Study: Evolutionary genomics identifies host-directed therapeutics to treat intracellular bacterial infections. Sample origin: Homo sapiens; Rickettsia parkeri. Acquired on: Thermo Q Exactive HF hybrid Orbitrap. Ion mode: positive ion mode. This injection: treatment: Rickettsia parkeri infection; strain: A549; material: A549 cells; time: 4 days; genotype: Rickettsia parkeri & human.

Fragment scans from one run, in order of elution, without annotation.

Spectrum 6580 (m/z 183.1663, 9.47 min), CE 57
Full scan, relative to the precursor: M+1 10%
56.9424 76
60.0558 367
61.0529 72
61.0590 71
61.0621 38
72.9371 52
76.1028 80
77.1092 716
78.1124 999
86.0964 75
98.9839 39
113.9636 90
123.1147 103
124.1182 244
124.9999 52
131.9739 30
138.1458 89
166.1396 85
183.1663 782

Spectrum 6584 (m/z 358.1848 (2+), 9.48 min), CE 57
60.0810 33
70.0651 44
71.0731 52
86.0965 213
98.9842 126
125.0000 132
175.1189 50
184.0733 999
358.1853 84

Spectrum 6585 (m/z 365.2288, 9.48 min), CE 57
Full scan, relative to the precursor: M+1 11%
60.0809 49
71.0730 68
77.1091 37
86.0965 213
98.9842 135
125.0000 119
182.1627 58
184.0733 999
365.2284 41

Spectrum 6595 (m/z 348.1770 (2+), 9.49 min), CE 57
51.7143 32
56.0496 65
60.0446 999
70.0287 88
70.0652 414
71.0603 52
83.0603 38
84.0444 288
87.0551 49
91.7606 37
98.0597 38
98.3395 39
105.0659 493
115.0865 43
119.0353 40
136.0619 675
157.6942 37
181.0611 94
188.1030 47
199.0707 51
216.0982 396
216.7601 105
295.6549 102
316.1452 149
317.1918 43
321.6526 41
339.6632 165
340.1628 39
348.1767 75
410.2149 43
423.2365 40
447.1809 41
480.2565 949
481.2637 76
591.2877 124

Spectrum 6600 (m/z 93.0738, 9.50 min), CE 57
63.3089 999
65.4104 898
77.9462 839

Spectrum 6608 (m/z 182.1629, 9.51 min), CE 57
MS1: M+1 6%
60.0558 237
76.1029 59
77.1091 999
123.1145 207
137.1413 87
165.1365 71
182.1628 562

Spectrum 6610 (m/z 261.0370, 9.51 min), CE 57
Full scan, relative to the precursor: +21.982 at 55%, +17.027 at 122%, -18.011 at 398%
51.0514 302
70.0653 506
84.0499 277
98.9841 800
109.0286 999

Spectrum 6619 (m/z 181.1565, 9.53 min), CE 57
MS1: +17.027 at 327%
60.0558 296
75.0967 35
76.1028 999
122.1082 184
136.1349 89
164.1304 44
181.1566 496

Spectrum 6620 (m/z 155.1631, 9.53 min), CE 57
60.0748 203
90.1184 166
91.1248 242
110.0709 41
137.1532 51
138.1364 999
155.1642 192

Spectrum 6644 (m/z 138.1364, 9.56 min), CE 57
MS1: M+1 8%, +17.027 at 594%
60.0747 300
61.0808 30
109.0521 31
130.9137 31
138.1365 999

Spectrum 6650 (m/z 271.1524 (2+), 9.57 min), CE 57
70.0652 999
84.0449 30
84.0808 199
129.1017 55
130.0864 54
134.0599 39
141.1017 36
147.1131 54
152.0705 53
199.1080 86
218.7902 45
227.1027 65
271.1519 176
315.2020 91

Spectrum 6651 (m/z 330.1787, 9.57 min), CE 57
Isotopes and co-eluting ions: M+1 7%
71.0728 130
86.0963 278
98.9841 999
105.1312 155
125.0004 185
184.0728 985
291.1028 132

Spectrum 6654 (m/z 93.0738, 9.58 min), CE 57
51.0727 932
57.9662 999
78.9311 892
84.0756 840

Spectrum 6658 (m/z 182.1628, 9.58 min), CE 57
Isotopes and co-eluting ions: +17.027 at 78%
60.0558 277
76.1031 74
77.1091 999
123.1147 174
137.1421 82
165.1362 63
182.1631 520

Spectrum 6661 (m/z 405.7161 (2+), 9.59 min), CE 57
70.0652 771
81.0444 47
82.0524 38
83.0603 231
84.0809 321
93.0448 148
103.0542 58
110.0713 999
118.4187 31
120.0806 247
129.1021 85
130.0864 54
141.1028 51
147.1123 65
167.0818 49
184.1086 31
212.1033 47
235.1192 67
288.1456 73
294.1803 31
337.1866 93
396.7113 120
405.7159 487
505.2748 72
673.3671 135

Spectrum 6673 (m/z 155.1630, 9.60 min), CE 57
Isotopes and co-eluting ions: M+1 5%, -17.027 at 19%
59.0686 30
60.0748 230
61.0809 49
73.0920 48
90.1185 172
91.1248 248
110.0710 38
138.1364 999
155.1636 162

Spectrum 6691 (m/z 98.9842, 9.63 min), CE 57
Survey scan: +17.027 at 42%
98.9842 999

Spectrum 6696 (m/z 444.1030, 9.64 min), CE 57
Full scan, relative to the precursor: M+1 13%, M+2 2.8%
56.0498 32
60.0809 50
70.0653 43
71.0731 88
86.0965 245
98.9842 215
124.9998 153
184.0732 999

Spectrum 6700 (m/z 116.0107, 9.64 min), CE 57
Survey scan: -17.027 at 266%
70.0652 999
98.9842 71

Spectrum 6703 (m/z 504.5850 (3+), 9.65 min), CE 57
107.0491 61
112.0753 58
114.0550 486
119.0487 112
129.1022 999
130.0858 117
136.0757 458
139.0863 69
147.1122 97
171.0761 128
173.0915 58
181.0609 104
217.0202 128
219.0806 104
230.1488 68
245.0760 66
250.1185 72
424.2173 65
460.9014 361
461.2342 286
466.9009 76
467.2355 60
495.7567 73
504.5845 653
512.2949 65
577.8159 210
578.3172 129
626.8204 60
635.3305 534
635.8312 366
690.8469 283
691.3476 199
699.8511 703
700.3508 504
700.4773 64
879.4275 99

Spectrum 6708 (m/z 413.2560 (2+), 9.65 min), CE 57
70.0652 744
71.0605 83
84.0445 39
86.0966 48
115.0866 45
126.1025 44
183.1239 27
211.1187 25
340.2227 27
349.2277 40
397.7345 60
413.2562 999

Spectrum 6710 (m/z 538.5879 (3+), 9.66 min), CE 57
113.0709 51
122.0712 155
127.0870 77
150.0660 45
152.0821 46
153.1024 97
155.0812 164
157.0972 115
162.1026 106
166.0609 74
167.0927 96
185.0923 64
195.0878 127
201.1064 78
235.1194 165
326.1281 48
361.6923 298
362.1926 77
391.2130 74
395.1861 61
446.6943 49
492.2000 58
509.5789 124
509.9126 93
510.2124 95
528.2681 50
532.5833 71
538.5883 999
552.7771 280
553.2796 127
625.3258 146
649.8163 65
715.3367 91
715.8363 54
722.3766 123
892.3835 174

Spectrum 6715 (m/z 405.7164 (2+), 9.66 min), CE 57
70.0652 632
83.0604 163
84.0808 236
93.0447 107
103.0545 60
110.0713 999
120.0807 236
129.1023 96
130.0863 42
138.0661 45
147.1132 65
167.0811 35
169.0972 45
184.1078 36
212.1030 50
235.1191 97
288.1453 50
337.1866 126
396.7106 145
405.7164 665
505.2778 70
517.2499 32
673.3671 171

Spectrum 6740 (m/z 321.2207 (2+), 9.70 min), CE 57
55.0545 186
56.0497 62
70.0652 503
72.0808 999
84.0808 444
129.1021 296
143.1180 298
147.1129 64
171.1123 282
226.1558 67
236.1680 129
321.2213 124
471.3289 470
472.3303 45
542.3679 71

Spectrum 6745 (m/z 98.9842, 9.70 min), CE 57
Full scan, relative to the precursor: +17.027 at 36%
98.9842 999
99.0552 9

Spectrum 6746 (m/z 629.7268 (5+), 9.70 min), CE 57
229.1009 249
584.3129 125
599.9177 158
600.1127 294
600.3148 344
600.5154 272
603.5193 509
603.7196 470
603.9175 456
626.1304 624
626.3253 819
626.5240 999
626.7148 427
629.7256 877
691.6153 111
711.3742 162
725.3944 119
725.6314 362
725.8839 240
729.8829 210
730.1384 385
730.3768 254
730.6311 157
743.3783 124
743.6312 191
743.8815 240
744.1276 147
749.6434 400
749.8903 419
750.1447 443
750.3912 111
754.1424 347
754.3957 593
754.6450 658
754.8966 329
3000.0706 102

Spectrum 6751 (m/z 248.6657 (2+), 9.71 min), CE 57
56.0497 101
72.0808 45
83.0604 39
84.0808 999
85.0841 32
86.0964 45
100.0217 32
110.0712 219
129.1021 67
156.0768 220
203.0486 62
240.1522 116
368.2274 48

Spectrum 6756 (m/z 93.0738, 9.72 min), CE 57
50.2051 999
51.8284 839
76.2151 926
87.7279 869

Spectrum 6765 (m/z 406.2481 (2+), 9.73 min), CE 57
57.0448 27
70.0652 893
74.0712 50
84.0443 45
84.0807 53
86.0962 58
110.0712 167
112.0872 30
115.0865 37
120.0808 35
313.2373 31
342.2189 45
384.2737 29
397.7362 27
406.2496 999
673.3751 31

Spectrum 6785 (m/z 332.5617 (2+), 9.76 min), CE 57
52.1554 62
80.0493 155
84.0807 178
97.0283 150
98.9840 76
103.4750 57
123.0552 999
136.0617 840
176.8046 85
219.0512 137
248.2653 74
273.6890 66
316.1426 62
428.0373 171

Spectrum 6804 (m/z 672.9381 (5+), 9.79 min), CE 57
239.1137 13
243.1269 14
251.1144 21
253.1658 25
259.1563 16
284.1232 17
305.1616 15
311.1375 14
368.9868 12
369.1544 13
483.5561 12
525.2999 14
628.2674 33
629.2685 16
658.5304 18
663.7335 16
664.3340 27
664.5389 29
669.9322 16
670.1330 36
670.3264 16
672.9360 999
684.6135 19
1067.2981 13
1961.1343 13
1986.6641 13
2218.6484 15
3113.4839 16

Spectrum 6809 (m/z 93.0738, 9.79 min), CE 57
53.6623 963
85.6862 999

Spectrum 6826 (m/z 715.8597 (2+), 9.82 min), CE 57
101.0709 28
115.0862 20
129.1021 189
134.7513 13
141.1023 158
154.6812 14
155.1175 15
169.0971 147
173.1289 35
183.1132 16
186.0867 17
195.0765 16
202.0821 19
212.1045 13
213.0891 16
240.1336 59
276.1552 68
310.1057 14
311.1713 23
317.1086 19
375.2213 13
408.7007 15
476.2730 33
680.3405 37
706.8528 24
707.3453 25
715.8592 999
955.4429 18
1006.4982 17
1038.5027 15
1056.5050 16
1120.5475 31
1155.5612 33
1191.5852 20
1262.6239 25
1272.1418 14

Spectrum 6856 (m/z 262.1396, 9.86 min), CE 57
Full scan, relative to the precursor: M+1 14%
56.0498 93
60.0447 43
60.0559 37
70.0652 393
84.0808 999
98.9843 33
112.0871 30
129.1023 131
130.0867 36
139.0870 43
147.1132 33
175.1194 40
176.9620 44
202.9768 57
245.1113 59

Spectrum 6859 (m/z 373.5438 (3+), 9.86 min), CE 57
84.0809 61
86.1971 29
95.0603 53
96.2037 31
110.7281 29
115.7861 30
120.0804 133
125.8158 33
190.0211 36
219.4585 54
259.9229 37
344.5174 34
373.5442 999
537.2861 42
707.8666 38

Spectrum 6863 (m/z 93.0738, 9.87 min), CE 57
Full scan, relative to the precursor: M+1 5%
51.4797 849
63.2878 638
64.6703 770
91.2022 605
93.0737 999

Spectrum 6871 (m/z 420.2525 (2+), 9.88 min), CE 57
70.0652 857
72.0808 39
84.0809 953
98.0600 58
129.1022 999
141.1023 50
200.1392 246
297.1933 30
320.6867 480
321.1891 61
420.2513 68
543.3146 41
640.3685 358
640.4858 37
641.3668 72

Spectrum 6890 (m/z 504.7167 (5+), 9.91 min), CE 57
175.6324 22
192.1136 28
195.1120 41
197.1023 25
203.1501 40
212.1393 26
214.1668 38
224.5037 21
237.1355 50
242.1611 58
302.6558 45
379.2455 33
408.2335 30
424.3020 79
425.3041 25
452.2992 56
487.5046 25
501.7135 27
504.7174 999
608.8704 27
610.5232 22
619.3829 29
619.6289 57
619.8868 29

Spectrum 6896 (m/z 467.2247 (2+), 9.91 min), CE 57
73.1835 48
75.6502 48
81.0447 58
83.0605 157
84.0444 164
84.0808 299
87.0555 129
93.0449 121
95.0604 82
99.0012 61
101.0714 87
102.0550 103
104.9041 55
110.0714 661
115.0501 107
120.0810 143
129.1026 66
130.0862 74
138.1108 46
141.0656 76
147.1124 76
186.0869 77
221.1275 70
225.0979 110
255.0290 52
284.5306 51
316.3294 52
395.2298 73
410.7038 65
424.4054 55
438.7147 55
439.2229 51
446.3781 48
458.2206 102
467.2248 999
748.3684 65

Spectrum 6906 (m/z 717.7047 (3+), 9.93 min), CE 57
185.0925 56
209.0914 41
213.0870 86
215.1375 25
226.1179 55
240.1350 30
245.4203 23
375.9648 24
711.7032 68
712.0324 107
712.3741 34
717.7063 999
771.0712 28
889.9730 86
890.4675 35
